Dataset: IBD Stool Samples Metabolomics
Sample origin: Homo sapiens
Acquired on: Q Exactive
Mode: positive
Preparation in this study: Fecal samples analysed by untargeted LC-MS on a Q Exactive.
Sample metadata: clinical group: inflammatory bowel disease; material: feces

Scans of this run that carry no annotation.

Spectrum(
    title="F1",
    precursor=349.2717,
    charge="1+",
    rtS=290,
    peak_list={349.272: 999, 109.101: 62, 193.123: 60, 95.086: 58, 81.070: 50, 151.076: 48, 135.118: 47, 89.060: 47, 191.107: 46, 67.055: 42}
)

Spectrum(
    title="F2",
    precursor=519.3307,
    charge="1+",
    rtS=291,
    peak_list={519.330: 999, 279.158: 94, 263.162: 79, 261.146: 74, 107.086: 73, 184.074: 61, 281.173: 59, 264.270: 57, 81.070: 51, 95.086: 46}
)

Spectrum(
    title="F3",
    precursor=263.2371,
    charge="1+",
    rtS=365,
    peak_list={128.954: 999, 86.097: 846, 122.072: 781, 95.086: 724, 144.048: 582, 109.101: 568, 121.102: 551, 81.070: 543, 164.921: 460, 79.055: 430}
)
